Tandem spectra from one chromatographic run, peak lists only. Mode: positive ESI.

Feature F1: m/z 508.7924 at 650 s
strong (>30%): 226.9518 276.1091 336.2215 371.1570 441.3273 471.8471
medium (5-30%): 97.1009 158.9570 175.9512 192.7957 262.9031 270.3303 282.8486 306.8917 361.2818 363.7918 372.9671 464.2962

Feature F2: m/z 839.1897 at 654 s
strong (>30%): 226.9496 362.9235 430.9150 566.8815 702.8646
medium (5-30%): 158.9645 294.9373 472.8919 498.9021 568.8898 634.8817 704.7955 704.8708 770.8508 772.8101 798.7631 835.6349 837.5604

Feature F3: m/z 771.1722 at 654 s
strong (>30%): 226.9504
medium (5-30%): 158.9636 191.8750 200.9488 227.9558 242.9184 277.1631 362.9269 430.9134 435.2061 498.8987 501.8954 507.1425 508.1199 566.8903 634.8793 635.8821 689.8397

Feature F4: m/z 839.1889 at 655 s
strong (>30%): 226.9506 430.9142 498.9004 566.8886 702.8622
medium (5-30%): 158.9633 182.9379 197.1195 226.8790 228.0043 291.1896 294.9370 353.1151 362.9232 567.8920 634.8793 770.8477 837.5591

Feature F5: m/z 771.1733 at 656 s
strong (>30%): 226.9504 362.9269 430.9145 498.9005 566.8881
medium (5-30%): 93.0829 158.9593 227.9634 228.9518 301.1820 362.7484 363.9280 441.2873 499.8927 567.8983 634.8782 635.8865 702.8707

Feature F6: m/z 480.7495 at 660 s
strong (>30%): 115.0779 174.9345 197.0692 201.1122 226.9491 228.2652 263.1204 268.1406 276.0904 341.1923 341.9425 344.9590 441.7932 442.3078 443.8953 478.2286 478.2939 478.4958

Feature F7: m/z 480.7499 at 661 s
strong (>30%): 158.9640 175.9462 212.2356 228.2699 243.9513 278.9637 285.7814 299.3090 313.6849 345.9049 352.8039 375.4466 389.2626 413.2796 441.3062 442.9472 461.3432 462.4551

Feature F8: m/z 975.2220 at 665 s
strong (>30%): 226.9489 362.9265
medium (5-30%): 158.9606 227.9613 243.9385 378.9162 430.9091 438.4986 453.4712 456.9550 702.8527 770.8506 838.8351 839.8414 872.3701 906.8260 938.8918 973.6827

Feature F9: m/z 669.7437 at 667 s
strong (>30%): 226.9500 362.9283 430.9126
medium (5-30%): 158.9622 227.9570 272.1999 283.2720 301.1203 362.9878 440.2102 498.9002 566.7233 566.8884 626.8849 634.8816 661.9783 665.8852 667.4777

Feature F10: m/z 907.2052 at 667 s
strong (>30%): 226.9511
medium (5-30%): 158.9651 294.9369 352.7992 362.9316 378.9223 430.9164 448.0477 494.5626 498.8974 566.8823 569.2094 627.2267 634.7662 634.8762 770.8447 785.2675 905.6996

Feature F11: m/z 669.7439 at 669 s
strong (>30%): 158.9616 226.9493 362.9276 430.9131 666.9927
medium (5-30%): 173.1525 227.9598 312.2924 394.8751 498.9022 537.5876 537.9153 560.5640 566.8958 603.3167 605.4545 634.8689 667.4961

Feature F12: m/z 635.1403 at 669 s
strong (>30%): 158.9619 226.9493 362.9249 430.9183
medium (5-30%): 215.1338 255.1676 272.1443 280.8961 294.9386 363.9309 431.9162 482.5343 498.8961 499.9008 631.5273 631.5723 632.4353 633.4179

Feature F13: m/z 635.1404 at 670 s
strong (>30%): 226.9506 362.9272 430.9125
medium (5-30%): 158.9621 174.2172 227.9576 294.9324 315.9955 363.9337 431.9153 498.9040 499.9053 501.9896 559.5657 566.8926 632.4520 633.4217 635.1415

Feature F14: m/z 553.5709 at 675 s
strong (>30%): 497.2759 498.2814
medium (5-30%): 151.1433 158.9675 204.9823 209.0506 226.9559 254.2839 255.1350 309.1277 355.3318 377.1263 441.2165 499.2834 508.0067 547.9561 550.6270 551.6305

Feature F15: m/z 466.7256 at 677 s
strong (>30%): 146.9804 158.9619 184.8872 214.2539 226.9573 306.8319 322.6922 330.8536 333.0325 363.2812 386.1118 401.8542 457.4913 459.1143 463.2808 463.7863 464.2792 464.5114

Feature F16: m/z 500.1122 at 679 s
strong (>30%): 226.9514
medium (5-30%): 121.1008 156.9881 158.9632 184.8863 227.9579 252.8783 292.9569 320.8636 362.9293 363.9282 388.8494 496.5626 496.8385 497.5893
weak (<5%): 149.9971 434.3419 486.4306

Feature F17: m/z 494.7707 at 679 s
strong (>30%): 226.9512
medium (5-30%): 158.9619 242.2843 243.2852 357.1461 362.9232 452.4826 492.5538 493.2495
weak (<5%): 270.3162

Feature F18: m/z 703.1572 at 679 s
strong (>30%): 158.9620 226.9504 294.9318 362.9283 430.9147 498.8999
medium (5-30%): 226.8796 228.9614 352.8842 402.0205 431.9185 448.2166 485.3621 566.8867 567.8938 634.8719 669.4644 669.9587

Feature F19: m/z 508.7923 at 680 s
strong (>30%): 226.9541 227.9568 256.2573 256.3017 345.0670 371.1599 419.7710 439.1402 471.7983 478.2210 506.3413 506.5155 506.5534
medium (5-30%): 186.1686 242.9277 298.1755 306.8845 466.8539

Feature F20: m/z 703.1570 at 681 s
strong (>30%): 158.9619 226.9501 430.9133
medium (5-30%): 132.9834 227.9548 294.9327 362.9259 366.2097 414.1674 428.8369 431.9097 498.9030 499.9027 566.8843 566.9747 634.8647 669.4517 678.0322

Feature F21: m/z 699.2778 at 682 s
strong (>30%): 226.9495 362.9277 430.9131 566.8885
medium (5-30%): 146.1174 158.9633 294.9379 357.1278 357.2293 430.9576 442.8065 498.8981 498.9709 602.9007 634.8641 635.8692 652.9525 669.4749

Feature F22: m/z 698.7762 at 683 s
strong (>30%): 226.9493 362.9238 430.9130 498.9019 566.8875
medium (5-30%): 146.1100 150.8060 158.9637 200.9486 294.9386 431.9262 527.8637 559.2913 599.3921 633.6478 634.8708 634.9507 669.4473

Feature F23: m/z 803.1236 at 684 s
strong (>30%): 226.9486 430.9122
medium (5-30%): 135.0007 158.8219 158.9641 265.9518 283.9715 301.7101 355.0916 362.9233 427.0245 432.9300 498.8940 499.8989 501.4483 566.8818 568.8841 609.8814

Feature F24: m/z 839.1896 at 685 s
strong (>30%): 226.9505 566.8881 702.8633
medium (5-30%): 294.9407 362.9249 363.9174 430.9126 455.2878 494.5673 498.7668 498.9016 498.9571 567.9033 634.8723 635.8774 703.8647 770.8520 837.5750

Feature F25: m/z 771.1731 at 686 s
strong (>30%): 226.9504 362.9248 430.9154 498.8998 566.8906 634.8696
medium (5-30%): 158.9620 227.9583 273.1825 294.9377 468.9628 567.8892 568.8909 583.8766 635.8863 702.8683 703.8596 703.8966

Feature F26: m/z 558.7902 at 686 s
strong (>30%): 158.9654 216.9294 226.9524 244.0271 260.1181 271.8358 357.1401 421.8935 442.0912 464.1919 491.3819 502.8904 517.0040 524.8563 532.3500 555.9798 556.5571 557.1722

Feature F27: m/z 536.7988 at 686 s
strong (>30%): 145.8554 215.2534 226.9458 235.0746 244.9542 255.2915 268.3204 270.9245 284.2890 284.3451 285.3060 453.7771 489.8158 503.8324 533.3283 533.8309 534.5615 534.5969

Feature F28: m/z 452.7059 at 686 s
strong (>30%): 148.9792 149.9962 177.1685 183.0136 200.8672 200.9574 228.2693 242.2926 288.1457 349.2155 357.0641 383.0784 385.2312 413.2490 440.1061 450.2383 450.5068 451.1990

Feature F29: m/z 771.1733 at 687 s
strong (>30%): 158.9641 226.9505 362.9247 430.9135 498.9008 566.8885 634.8766
medium (5-30%): 227.9521 294.9389 363.9315 367.1213 431.9105 499.9046 567.8878 635.8824 672.7955 702.8724 767.4858

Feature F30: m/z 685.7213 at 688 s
strong (>30%): 158.9622 226.9523 352.9036 430.9114 431.9137 621.4770 622.4724 627.5596 683.4475
medium (5-30%): 115.1105 159.1365 214.1554 235.1301 242.9294 243.1749 251.1663 401.9416 498.9131

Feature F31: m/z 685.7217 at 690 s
strong (>30%): 185.1375 226.9475
medium (5-30%): 158.9646 173.1519 231.1928 272.2006 294.9378 301.2177 335.2034 362.9259 430.9088 431.9134 538.3454 540.8923 544.3734 617.5748 682.7001 683.5582

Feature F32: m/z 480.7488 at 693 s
strong (>30%): 107.9660 211.0931 218.9151 227.9478 243.9411 255.0277 257.3080 347.2957 363.8643 366.7661 380.2289 411.8627 413.6536 444.0723 454.1336 478.5508 478.7911 479.2092

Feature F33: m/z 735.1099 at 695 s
strong (>30%): 226.9506 430.9131
medium (5-30%): 92.9871 158.9600 224.9354 267.0994 362.9291 406.9024 432.9221 480.5341 494.5641 566.9020 617.3856 634.8527 698.4991 698.9829 699.5220 702.8698

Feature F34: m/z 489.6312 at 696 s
strong (>30%): 213.7897 226.9472 244.0388 484.6681
medium (5-30%): 216.9231 256.2582 270.3050 271.3234 319.1860 354.2149 436.1605 448.3457 450.9787 451.3548 459.2862 471.7881 486.5009

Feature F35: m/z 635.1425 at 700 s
strong (>30%): 226.9501 362.9253 430.9123
medium (5-30%): 158.9623 227.9531 294.9387 431.9182 498.8971 499.9001 536.5740 566.8848 632.4444 633.1386 633.4163
weak (<5%): 125.1328 170.8888 390.8696 619.3765

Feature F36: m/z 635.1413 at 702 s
strong (>30%): 226.9501 362.9244 430.9132
medium (5-30%): 158.9619 227.9559 294.9349 363.9330 364.9319 428.9057 431.9159 432.9123 498.9012 536.5740 566.8970 631.1136 632.1154 633.1074 633.4116

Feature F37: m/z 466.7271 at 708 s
strong (>30%): 158.9684 167.8464 226.9502 264.9338 265.1314 265.9583 280.8816 285.8120 296.3218 398.1423 399.2668 421.9982 429.3633 430.9026 463.3803 464.1988 464.3102

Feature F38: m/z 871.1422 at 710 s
strong (>30%): 226.9491
medium (5-30%): 158.9648 226.9086 362.9243 371.1679 430.9094 465.2126 498.9031 521.2456 533.2401 534.2601 547.5179 555.3539 566.8848 592.2798 593.2723 594.2789 634.8729

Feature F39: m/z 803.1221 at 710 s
strong (>30%): 226.9501 430.9118
medium (5-30%): 118.0791 158.9625 207.9529 227.9465 270.2983 294.9376 362.9214 428.9387 498.8972 569.2828 571.4213 591.8640 634.8979 715.4764 801.5512 801.5948

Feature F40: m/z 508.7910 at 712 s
strong (>30%): 158.1526 226.9503 256.2635 256.2961 268.2990 274.1451 284.2925 304.9147 327.3524 336.9879 351.1680 357.1407 362.9292 374.3015 439.1414 505.5210 506.3466 506.5274

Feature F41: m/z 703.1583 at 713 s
strong (>30%): 158.9615 226.9493 362.9241 430.9113 498.9050
medium (5-30%): 161.1270 227.9826 228.9510 431.9160 452.5234 469.2619 488.7935 499.9015 566.8841 634.8704 699.9823 700.4962 701.3875

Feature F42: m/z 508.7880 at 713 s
strong (>30%): 107.0823 158.9586 175.1656 221.9776 226.9461 227.9465 234.0250 256.2600 284.2877 304.9012 304.9638 314.2417 354.0980 371.1602 373.1557 387.3997 441.3062 505.3022

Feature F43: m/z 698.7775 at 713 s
strong (>30%): 158.9617 226.9477 430.9107 566.8898
medium (5-30%): 146.1148 226.9952 227.9542 294.9321 307.1743 357.1412 362.9264 431.9244 446.8669 490.8545 498.8953 634.8714 661.2125 669.4553

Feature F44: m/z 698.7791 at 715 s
strong (>30%): 226.9500 430.9119 566.8889
medium (5-30%): 67.0855 126.0227 157.8379 158.9621 200.9454 226.8786 227.9528 294.9380 303.2952 311.2933 362.9265 498.9008 621.4295 635.8627 690.7839

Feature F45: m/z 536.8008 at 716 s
strong (>30%): 200.9425 218.8789 226.9473 239.2749 254.2773 283.3145 284.2957 310.3460 357.8890 424.1140 426.8023 471.8075 479.3205 492.5937 533.3491 533.5232 534.5427
medium (5-30%): 255.2864

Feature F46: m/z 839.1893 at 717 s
strong (>30%): 226.9504 566.8869
medium (5-30%): 90.9773 158.9598 227.9532 228.9605 271.1627 294.9367 362.9242 365.0635 430.9096 431.9236 498.8961 634.8713 702.8653 703.8601 837.5674 837.6564

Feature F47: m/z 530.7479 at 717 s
strong (>30%): 158.9603 226.9500 362.9312 528.5396
medium (5-30%): 120.9812 158.8696 190.9633 227.9530 268.2902 276.9371 314.3341 362.9602 368.3137 430.9027 464.9623 521.3548 527.5887 528.5901

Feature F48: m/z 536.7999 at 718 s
strong (>30%): 129.9849 200.9681 226.9512 270.2362 279.2134 282.3055 284.2966 296.3287 329.1236 336.9282 368.3939 395.4471 404.9143 439.1325 457.2669 474.0814 482.5238 490.0931

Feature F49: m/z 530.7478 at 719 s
strong (>30%): 226.9493
medium (5-30%): 158.8220 158.9612 227.9584 302.8624 310.3148 325.1648 329.1081 362.9238 430.9110 467.9579 496.8135 498.8987 527.3900 528.5438
weak (<5%): 395.9064 488.8738 529.0159

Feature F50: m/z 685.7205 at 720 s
strong (>30%): 158.9559 226.9501 362.9214 430.9084 495.5673 566.8808 619.5015 683.4536
medium (5-30%): 180.1012 227.9555 265.9481 326.2521 336.9190 363.9534 379.9166 494.8479 614.3948 643.7131

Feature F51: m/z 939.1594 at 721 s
strong (>30%): 226.9491 430.9104 634.8726
medium (5-30%): 158.9625 268.8440 362.9215 367.8892 369.2186 409.1512 440.8721 465.2120 566.8852 610.5587 616.4631 629.2556 629.5230 702.9534 770.8515

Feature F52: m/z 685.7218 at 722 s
strong (>30%): 86.9127 226.9510 362.9305 379.9326 498.9012 566.8879 619.5286
medium (5-30%): 146.1121 216.9227 237.1099 270.9693 374.2834 385.1633 390.7758 414.7454 617.5416 683.4254 683.5066

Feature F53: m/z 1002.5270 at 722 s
strong (>30%): 226.9499 494.5650 495.5642
medium (5-30%): 224.1445 242.9255 294.9389 352.0533 430.9097 496.5672 522.6093 566.9180 702.8668 790.8117 838.8357 878.8078 934.6567 936.7932 943.8406

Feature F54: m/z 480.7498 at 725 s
strong (>30%): 195.1434 228.2714 235.1194 242.9238 254.2836 256.2929 258.2718 335.0666 342.1847 351.2062 371.1613 372.1498 410.1667 445.2706 464.5158 477.3925 478.5192 480.7554

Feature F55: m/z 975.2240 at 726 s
strong (>30%): 226.9496 362.9228 430.9134 838.8296
medium (5-30%): 158.9642 228.9510 294.9393 466.5268 494.5477 498.3597 498.8981 566.8858 567.8783 634.8772 636.8904 702.8669 770.8501 906.8275

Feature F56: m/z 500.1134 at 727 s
strong (>30%): 226.9495
medium (5-30%): 158.9605 227.9526 294.9402 362.9256 430.9123 496.5705 497.5724
weak (<5%): 159.9621 160.9754 184.8839 224.9014 289.9065 320.8646 388.8500 430.2700 496.8317 497.8312

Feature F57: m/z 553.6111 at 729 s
strong (>30%): 508.5418
medium (5-30%): 128.1424 213.2398 254.2803 284.2899 371.1599 388.1955 401.9268 426.3336 430.9146 488.8599 509.5426 510.5676 550.5885 550.7255 551.0197 551.3446 551.6329

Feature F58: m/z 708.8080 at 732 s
strong (>30%): 495.2667 496.2685 551.3314 663.4540 664.4653
medium (5-30%): 226.9505 371.1583 383.1406 430.9131 439.2023 440.2081 497.2730 552.3326 553.3539 607.3918 608.3911 665.4593 706.1469

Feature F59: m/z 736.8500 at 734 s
strong (>30%): 226.9514 430.9182 566.8874
medium (5-30%): 156.9906 158.9636 237.2348 294.9322 336.9265 353.0918 362.9303 362.9788 498.9137 504.9481 552.3295 634.8801 651.8438 670.4261 702.8853

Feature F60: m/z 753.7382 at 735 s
strong (>30%): 685.4378 686.4410
medium (5-30%): 226.9541 430.9156 498.9099 687.4492
weak (<5%): 276.9452 298.3066 329.2444 338.9735 503.2974 533.7200 657.6251 683.0848 709.3846 713.3842 726.4632 736.2213

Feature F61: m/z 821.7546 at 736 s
strong (>30%): 685.4349 686.4405
medium (5-30%): 135.0060 156.9550 157.0846 158.1765 160.1320 161.1085 180.2278 226.9495 227.9752 243.9436 279.1217 329.2552 362.9252 488.8315 681.9567 687.4552

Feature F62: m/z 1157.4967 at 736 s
strong (>30%): 494.5673 495.5696
medium (5-30%): 158.9647 226.9503 362.9229 494.2806 496.5743 498.9049 566.8893 603.0781 667.4589 685.4459 701.4048 702.8461 770.8459
weak (<5%): 343.1813 787.8643 947.7502

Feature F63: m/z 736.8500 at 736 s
strong (>30%): 226.9504 362.9236 430.9163
medium (5-30%): 158.9623 191.9196 249.1550 408.2816 409.2669 469.2782 469.9250 495.2743 498.9060 634.8809 702.8674 716.0073 733.5942 734.5337 734.8074

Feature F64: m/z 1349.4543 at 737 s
strong (>30%): 685.4362 686.4395 1347.8832
medium (5-30%): 158.9639 226.9532 294.9378 420.8842 421.0230 430.9227 504.1625 608.9400 634.8776 687.4398 687.5786 837.8079 1141.9437 1331.8168 1332.6810

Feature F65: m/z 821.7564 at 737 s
strong (>30%): 226.9519 685.4352 686.4438
medium (5-30%): 64.0073 113.9559 139.0891 142.0854 157.0993 158.9804 164.1440 243.9367 362.9286 430.9152 446.8774 495.3372 687.4543 730.7764 818.7781

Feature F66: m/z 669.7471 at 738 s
strong (>30%): 226.9491
medium (5-30%): 158.9628 297.0973 362.9245 396.8859 404.9058 430.9146 432.9341 447.2813 498.9032 499.8958 510.8687 530.5422 555.8480 566.8888 584.8719 629.3694 667.5240

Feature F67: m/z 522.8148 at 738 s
strong (>30%): 135.0520 152.8733 158.9609 192.0901 226.2504 226.9507 255.1929 256.2716 264.1321 268.3048 270.3124 311.3119 330.8415 362.9312 451.9565 481.5161 492.5646 520.5892

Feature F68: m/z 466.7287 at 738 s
strong (>30%): 158.9604 226.9501 239.2666 265.9609 274.2623 294.9508 303.0710 350.8720 362.9196 411.4387 422.9648 458.5542 464.2303

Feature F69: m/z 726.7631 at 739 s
strong (>30%): 685.4382 686.4410
medium (5-30%): 687.4426
weak (<5%): 688.4442

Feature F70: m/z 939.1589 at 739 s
strong (>30%): 158.9628 226.9500 362.9268
medium (5-30%): 208.0626 265.9332 277.1396 277.1752 284.9591 430.9129 498.9042 501.3876 566.9012 634.8716 702.8595 703.8613 835.8397 881.6985 936.9265

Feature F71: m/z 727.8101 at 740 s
strong (>30%): 685.4378 686.4395
medium (5-30%): 687.4448
weak (<5%): 688.4479

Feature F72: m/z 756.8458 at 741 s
strong (>30%): 158.9617 226.9517 362.9265 430.9093 498.9065 685.4279 686.4415 687.4501 753.4158 754.4341
medium (5-30%): 185.1406 216.9173 272.1897 311.9366 352.7862 524.4223 624.8419 754.5726

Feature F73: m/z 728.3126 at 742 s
strong (>30%): 685.4362 686.4393
medium (5-30%): 687.4428
weak (<5%): 226.9489 688.4425

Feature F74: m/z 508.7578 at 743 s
strong (>30%): 158.9597 256.2606 257.2693 270.3171 284.2953 326.3278 371.1612 506.5645
medium (5-30%): 166.1490 172.1711 226.9563 228.2291 281.1348 366.0293 369.3029 376.8551 396.4048 420.8989

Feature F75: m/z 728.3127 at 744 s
strong (>30%): 685.4339 686.4371
medium (5-30%): 687.4382
weak (<5%): 226.9476 688.4400 702.8536 703.4393

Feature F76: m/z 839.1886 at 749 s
strong (>30%): 226.9501 430.9127 566.8854 702.8665
medium (5-30%): 158.9623 191.1755 227.9538 294.9367 362.9240 431.9112 498.9024 499.9106 567.8901 568.8950 634.8798 703.8734 704.8674 770.8531

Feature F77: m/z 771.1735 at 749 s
strong (>30%): 226.9491
medium (5-30%): 158.9625 294.9358 362.9251 430.9156 498.9015 566.8864 634.8726
weak (<5%): 170.0218 175.9573 227.9505 263.0529 265.3136 431.9234 499.9019 519.3542 702.8516 767.7225

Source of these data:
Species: Cyanobacteria
MS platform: maXis
Preparation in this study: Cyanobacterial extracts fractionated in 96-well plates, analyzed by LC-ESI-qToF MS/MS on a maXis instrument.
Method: LC-ESI-qToF MS/MS, maXis
Dataset: Cyanobacteria
